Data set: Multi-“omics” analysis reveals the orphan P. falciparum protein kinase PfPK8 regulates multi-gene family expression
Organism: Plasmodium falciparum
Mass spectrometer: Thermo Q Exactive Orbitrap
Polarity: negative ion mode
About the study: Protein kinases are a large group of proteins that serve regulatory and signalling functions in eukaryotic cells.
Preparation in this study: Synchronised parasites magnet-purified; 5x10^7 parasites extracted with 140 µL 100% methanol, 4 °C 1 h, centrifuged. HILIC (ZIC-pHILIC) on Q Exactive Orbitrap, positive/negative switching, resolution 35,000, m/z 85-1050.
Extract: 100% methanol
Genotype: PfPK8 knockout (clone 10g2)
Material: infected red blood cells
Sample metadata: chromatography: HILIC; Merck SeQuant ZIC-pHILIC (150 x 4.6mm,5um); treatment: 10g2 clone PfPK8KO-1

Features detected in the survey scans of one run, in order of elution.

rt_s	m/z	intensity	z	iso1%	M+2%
901	321.131	3.0e5	1	8	-
901	358.140	2.4e5	-	-	-
901	517.099	1.6e5	-	-	-
901	663.169	7.9e4	-	-	-
901	322.114	7.6e4	-	-	-
901	351.109	7.2e4	-	-	-
901	122.025	5.2e4	-	-	-
902	402.199	2.5e5	-	-	-
902	612.123	1.9e5	-	-	-
902	166.023	1.0e5	-	-	-
902	165.041	7.6e4	-	-	-
902	596.079	7.1e4	-	-	-
902	315.060	6.7e4	-	-	-
902	183.018	5.0e4	-	-	-
902	679.504	4.9e4	-	-	-
903	480.103	1.3e5	1	25	-
903	214.049	1.1e5	-	-	-
904	192.991	2.7e5	-	-	-
904	372.118	1.4e5	-	-	-
904	633.171	1.3e5	-	-	-
904	112.979	1.2e5	-	-	-
904	412.149	1.0e5	-	-	-
904	764.099	9.7e4	-	-	-
904	299.098	9.6e4	-	-	-
904	277.115	9.4e4	-	-	-
904	524.093	9.0e4	-	-	-
904	158.025	5.3e4	-	-	-
904	460.055	5.1e4	-	-	-
905	314.113	2.3e5	1	13	-
905	359.050	1.5e5	-	-	-
905	341.109	1.0e5	-	-	-
905	138.980	8.8e4	-	-	-
905	669.075	6.9e4	-	-	-
905	259.141	5.1e4	-	-	-
905	431.036	5.0e4	-	-	-
906	384.099	2.5e5	1	18	-
906	564.123	1.7e5	1	23	-
906	315.012	1.3e5	-	-	-
906	612.029	1.2e5	-	-	-
906	466.087	1.2e5	-	-	-
906	765.098	9.1e4	-	-	-
906	277.000	8.4e4	-	-	-
906	397.131	7.9e4	-	-	-
906	344.123	7.0e4	-	-	-
906	859.126	5.5e4	-	-	-
906	213.078	5.0e4	-	-	-
907	258.039	3.9e5	1	8	-
907	112.977	2.3e5	-	-	-
907	229.113	2.0e5	-	-	-
907	399.081	1.4e5	-	-	-
907	112.997	1.2e5	-	-	-
907	137.991	1.1e5	-	-	-
907	154.015	1.0e5	-	-	-
907	489.105	8.9e4	-	-	-
907	379.111	8.5e4	-	-	-
907	682.083	7.9e4	-	-	-
907	917.167	7.3e4	-	-	-
907	399.047	6.2e4	-	-	-
907	113.000	4.9e4	-	-	-
908	197.022	3.6e5	-	-	-
908	173.016	1.9e5	-	-	-
908	777.107	1.2e5	1	21	-
908	480.055	6.3e4	-	-	-
908	298.970	5.1e4	-	-	-
909	419.142	1.1e5	-	-	-
909	707.055	8.2e4	-	-	-
909	416.027	6.1e4	-	-	-
909	135.031	5.6e4	-	-	-
909	554.985	5.0e4	-	-	-
910	94.980	3.8e5	-	-	-
910	185.093	2.5e5	-	-	-
910	625.036	1.4e5	-	-	-
910	171.103	1.4e5	-	-	-
910	335.074	1.3e5	-	-	-
910	537.099	8.3e4	-	-	-
910	718.194	7.4e4	-	-	-
910	247.049	7.1e4	-	-	-
910	677.160	6.4e4	-	-	-
910	256.130	6.0e4	-	-	-
910	642.241	5.6e4	-	-	-
910	117.056	5.3e4	-	-	-
911	114.020	2.4e5	-	-	-
911	681.419	2.2e5	1	47	-
911	633.122	1.3e5	-	-	-
911	835.149	1.2e5	1	33	-
911	530.106	1.1e5	-	-	-
911	105.936	8.9e4	-	-	-
911	259.057	7.6e4	-	-	-
911	563.140	7.2e4	-	-	-
912	229.107	4.0e5	-	-	-
912	577.130	3.1e5	1	23	-
912	619.154	2.9e5	1	24	-
912	274.141	2.7e5	-	-	-
912	112.994	2.3e5	-	-	-
912	695.088	1.1e5	-	-	-
912	908.591	1.0e5	-	-	-
912	397.087	9.9e4	-	-	-
912	285.082	9.5e4	-	-	-
912	383.119	9.5e4	-	-	-
912	229.120	9.4e4	-	-	-
912	347.085	9.0e4	-	-	-
912	549.100	8.6e4	-	-	-
912	132.044	7.9e4	-	-	-
912	481.155	7.8e4	-	-	-
912	359.169	7.7e4	-	-	-
912	599.113	5.3e4	-	-	-
913	717.190	2.5e5	-	-	-
913	493.062	9.5e4	-	-	-
913	241.217	8.8e4	-	-	-
913	167.997	8.2e4	-	-	-
913	831.233	8.1e4	-	-	-
913	267.073	6.0e4	-	-	-
913	193.124	5.8e4	-	-	-
913	479.095	5.7e4	-	-	-
913	171.026	5.3e4	-	-	-
914	153.028	1.9e5	-	-	-
914	145.036	7.4e4	-	-	-
914	113.072	6.3e4	-	-	-
914	666.251	5.9e4	-	-	-
914	641.137	5.2e4	-	-	-
915	459.102	1.8e5	-	-	-
915	907.588	1.4e5	-	-	-
915	299.050	6.9e4	-	-	-
915	314.084	5.5e4	-	-	-
915	419.071	5.5e4	-	-	-
916	597.350	4.4e5	1	37	-
916	260.089	3.2e5	1	10	-
916	241.089	2.5e5	2	20	-
916	276.084	1.9e5	-	-	-
916	258.073	7.7e4	-	-	-
916	369.022	7.6e4	-	-	-
916	191.020	6.9e4	-	-	-
916	244.130	5.6e4	-	-	-
917	375.033	1.6e5	-	-	-
917	823.519	1.4e5	1	50	22
917	577.060	9.2e4	-	-	-
917	446.038	6.0e4	-	-	-
917	531.255	5.3e4	-	-	-
918	251.065	1.6e5	-	-	-
918	357.142	1.1e5	-	-	-
918	713.205	8.3e4	-	-	-
918	215.029	6.6e4	-	-	-
919	166.996	9.7e4	-	-	-
919	154.049	5.6e4	-	-	-
919	112.978	1.7e5	-	-	-
919	383.048	5.5e4	-	-	-
920	346.056	1.5e5	-	-	-
920	369.251	6.7e4	-	-	-
921	102.056	3.6e5	-	-	-
921	181.072	2.7e5	1	10	-
921	459.032	1.3e5	-	-	-
921	505.167	1.2e5	1	26	-
921	143.083	1.1e5	-	-	-
921	213.161	1.0e5	-	-	-
921	226.165	8.5e4	-	-	-
921	403.183	7.0e4	-	-	-
921	471.221	6.1e4	-	-	-
921	90.971	6.1e4	-	-	-
921	193.072	5.5e4	-	-	-
921	201.052	5.1e4	-	-	-
922	487.306	4.1e5	1	29	38
922	740.497	3.7e5	1	32	6
922	164.035	1.9e5	-	-	-
922	370.235	9.8e4	-	-	-
922	270.157	7.6e4	-	-	-
922	154.075	6.0e4	-	-	-
922	160.950	5.1e4	-	-	-
922	333.178	5.1e4	-	-	-
922	294.179	4.9e4	-	-	-
923	100.986	2.1e5	-	-	-
923	176.044	1.8e5	-	-	-
923	713.474	1.8e5	1	42	45
923	241.156	1.3e5	-	-	-
923	399.250	1.1e5	1	24	-
923	326.134	6.8e4	-	-	-
923	169.098	6.3e4	-	-	-
923	116.929	6.1e4	-	-	-
924	386.238	1.1e5	1	21	-
924	116.960	9.0e4	-	-	-
924	96.960	8.7e4	-	-	-
924	144.976	8.2e4	-	-	-
924	328.059	6.5e4	-	-	-
925	290.100	2.1e5	1	10	-
925	413.216	1.3e5	1	27	-
925	415.147	8.8e4	1	24	-
925	274.022	8.1e4	-	-	-
925	103.004	7.0e4	-	-	-
925	348.971	5.9e4	-	-	-
925	343.126	5.8e4	-	-	-
926	252.039	3.1e5	-	-	-
926	112.994	2.1e5	-	-	-
926	340.128	1.4e5	-	-	-
926	118.952	1.0e5	-	-	-
926	581.161	8.8e4	-	-	-
926	136.962	7.7e4	-	-	-
926	136.950	6.3e4	-	-	-
926	149.009	6.3e4	-	-	-
926	229.022	5.9e4	-	-	-
927	209.070	2.9e5	1	7	-
927	549.305	2.9e5	1	25	-
927	228.063	1.8e5	-	-	-
927	280.036	1.6e5	-	-	-
927	404.053	1.5e5	1	16	-
927	180.952	7.7e4	-	-	-
927	307.047	7.4e4	-	-	-
927	446.949	7.0e4	-	-	-
927	776.477	6.7e4	-	-	-
927	336.889	6.2e4	-	-	-
927	331.055	5.5e4	-	-	-
928	344.050	4.0e5	1	9	-
928	254.914	3.3e5	-	-	-
928	174.947	1.4e5	-	-	-
928	198.918	1.2e5	-	-	-
928	330.880	1.0e5	-	-	-
928	475.990	1.0e5	-	-	-
928	232.903	9.7e4	-	-	-
928	378.013	8.4e4	-	-	-
928	317.040	7.4e4	-	-	-
928	469.196	7.2e4	-	-	-
928	308.057	6.9e4	-	-	-
928	434.865	6.7e4	-	-	-
929	424.966	3.8e5	-	-	-
929	334.880	3.3e5	-	-	-
929	428.856	1.5e5	-	-	-
929	573.967	1.2e5	-	-	-
929	532.840	1.0e5	-	-	-
929	236.903	1.0e5	-	-	-
929	442.028	9.2e4	-	-	-
929	634.059	8.1e4	-	-	-
929	732.036	7.1e4	-	-	-
929	630.816	7.0e4	-	-	-
929	534.805	6.7e4	-	-	-
929	352.891	5.9e4	-	-	-
930	510.859	4.5e5	-	-	-
930	526.832	1.2e5	-	-	-
930	624.806	1.2e5	-	-	-
930	522.943	7.3e4	-	-	-
930	247.077	7.0e4	-	-	-
930	152.986	6.7e4	-	-	-
930	741.926	6.1e4	-	-	-
930	216.981	5.4e4	-	-	-
930	268.984	5.1e4	-	-	-
930	540.005	4.9e4	-	-	-
931	608.836	2.7e5	-	-	-
931	435.120	1.3e5	-	-	-
931	196.895	1.1e5	-	-	-
931	605.956	9.3e4	-	-	-
931	703.936	8.0e4	-	-	-
931	432.857	7.3e4	-	-	-
931	194.997	7.3e4	-	-	-
931	722.785	5.9e4	-	-	-
931	215.052	5.2e4	-	-	-
932	706.813	1.3e5	-	-	-
932	507.980	1.3e5	-	-	-
932	804.789	9.1e4	-	-	-
932	119.050	7.0e4	-	-	-
932	806.754	6.8e4	-	-	-
932	269.249	6.4e4	-	-	-
932	611.801	6.0e4	-	-	-
933	112.978	2.5e5	-	-	-
933	480.983	1.5e5	-	-	-
933	261.029	6.4e4	-	-	-
934	133.024	2.8e5	-	-	-
934	902.765	7.6e4	-	-	-
935	96.957	3.0e5	-	-	-
935	745.887	2.8e5	-	-	-
935	312.026	2.4e5	-	-	-
935	610.989	2.0e5	-	-	-
935	791.322	1.7e5	-	-	-
935	708.965	1.6e5	-	-	-
935	210.963	1.5e5	-	-	-
935	615.976	1.3e5	-	-	-
935	806.944	1.2e5	-	-	-
935	316.869	1.0e5	-	-	-
936	513.012	3.3e5	-	-	-
936	880.786	2.9e5	-	-	-
936	892.852	2.1e5	-	-	-
936	840.311	1.7e5	-	-	-
936	490.882	1.7e5	-	-	-
936	889.300	1.3e5	-	-	-
936	474.185	1.2e5	-	-	-
936	742.334	1.2e5	-	-	-
936	588.859	9.3e4	-	-	-
936	133.034	7.9e4	-	-	-
937	133.029	2.9e5	-	-	-
937	843.863	2.4e5	-	-	-
937	696.899	1.7e5	-	-	-
937	978.765	1.4e5	-	-	-
937	358.126	1.4e5	-	-	-
937	1039.819	1.3e5	-	-	-
937	185.112	1.3e5	-	-	-
937	941.842	1.1e5	-	-	-
937	933.307	1.1e5	-	-	-
937	990.829	1.1e5	-	-	-
937	131.091	9.3e4	-	-	-
938	292.958	3.8e5	-	-	-
938	794.878	2.2e5	-	-	-
938	292.880	1.8e5	-	-	-
938	517.999	1.2e5	-	-	-
938	292.869	1.1e5	-	-	-
938	835.331	1.1e5	-	-	-
938	390.954	1.0e5	-	-	-
938	938.289	9.7e4	-	-	-
939	176.920	4.4e5	-	-	-
939	89.024	3.2e5	-	-	-
939	755.342	1.4e5	-	-	-
939	205.160	1.3e5	-	-	-
940	804.330	2.2e5	-	-	-
940	902.304	1.9e5	-	-	-
940	951.297	1.5e5	-	-	-
940	115.076	1.3e5	-	-	-
940	972.816	9.8e4	-	-	-
940	112.975	9.8e4	-	-	-
940	116.007	8.4e4	-	-	-
940	853.318	2.3e5	-	-	-
940	360.141	1.3e5	-	-	-
940	112.997	1.2e5	-	-	-
940	816.397	1.2e5	-	-	-
940	166.975	9.3e4	-	-	-
940	142.975	7.9e4	-	-	-
941	357.000	4.0e5	-	-	-
941	825.851	4.0e5	-	-	-
941	923.828	2.9e5	-	-	-
941	202.012	1.9e5	-	-	-
941	874.840	1.5e5	-	-	-
941	1021.804	1.4e5	-	-	-
941	458.118	7.5e4	-	-	-
942	749.395	2.6e5	-	-	-
942	896.360	2.2e5	-	-	-
942	945.349	1.6e5	-	-	-
942	776.863	1.6e5	-	-	-
942	651.879	1.3e5	-	-	-
942	678.886	9.3e4	-	-	-
942	1162.821	8.1e4	-	-	-
942	238.014	6.7e4	-	-	-
943	868.893	5.0e5	-	-	-
943	966.869	3.7e5	-	-	-
943	798.383	2.4e5	-	-	-
943	847.371	2.4e5	-	-	-
943	1064.846	2.1e5	-	-	-
943	1015.858	9.6e4	-	-	-
943	200.174	6.4e4	-	-	-
943	555.865	5.6e4	-	-	-
943	837.917	5.6e4	-	-	-
944	890.414	2.3e5	-	-	-
944	819.905	2.2e5	-	-	-
944	133.026	2.1e5	-	-	-
944	917.882	1.9e5	-	-	-
944	700.407	1.8e5	-	-	-
944	1037.379	1.3e5	-	-	-
944	139.996	8.7e4	-	-	-
944	405.092	7.4e4	-	-	-
944	1086.367	7.2e4	-	-	-
944	454.977	7.2e4	-	-	-
944	749.854	6.6e4	-	-	-
944	809.376	6.3e4	-	-	-
944	1156.876	6.1e4	-	-	-
944	901.406	6.1e4	-	-	-
944	127.898	5.1e4	-	-	-
945	1009.913	3.1e5	-	-	-
945	721.928	2.3e5	-	-	-
945	1107.889	2.1e5	-	-	-
945	988.390	2.0e5	-	-	-
945	939.403	1.8e5	-	-	-
945	841.426	1.7e5	-	-	-
945	307.115	1.5e5	-	-	-
945	960.924	1.5e5	-	-	-
945	1058.899	1.3e5	-	-	-
945	1080.422	1.0e5	-	-	-
945	473.189	8.8e4	-	-	-
945	928.870	8.4e4	-	-	-
945	159.066	7.1e4	-	-	-
945	772.921	5.2e4	-	-	-
945	781.907	5.1e4	-	-	-
946	219.978	4.1e5	-	-	-
946	743.449	2.1e5	-	-	-
946	141.009	1.0e5	-	-	-
946	830.896	5.5e4	-	-	-
947	1052.954	2.5e5	-	-	-
947	792.438	2.2e5	-	-	-
947	884.468	1.3e5	-	-	-
947	982.445	1.3e5	-	-	-
947	933.457	1.2e5	-	-	-
947	168.991	1.2e5	-	-	-
947	1095.997	1.1e5	-	-	-
947	246.146	1.1e5	-	-	-
947	386.016	1.0e5	-	-	-
947	1150.931	1.0e5	-	-	-
947	1101.944	9.3e4	-	-	-
947	269.600	6.7e4	-	-	-
947	1123.464	6.5e4	-	-	-
948	618.004	4.3e5	1	10	-
948	476.985	4.0e5	-	-	-
948	857.000	3.8e5	-	-	-
948	140.000	3.8e5	-	-	-
948	379.008	3.8e5	-	-	-
948	954.978	3.7e5	1	12	-
948	140.021	3.1e5	-	-	-
948	540.206	2.1e5	1	25	-
948	862.946	1.7e5	-	-	-
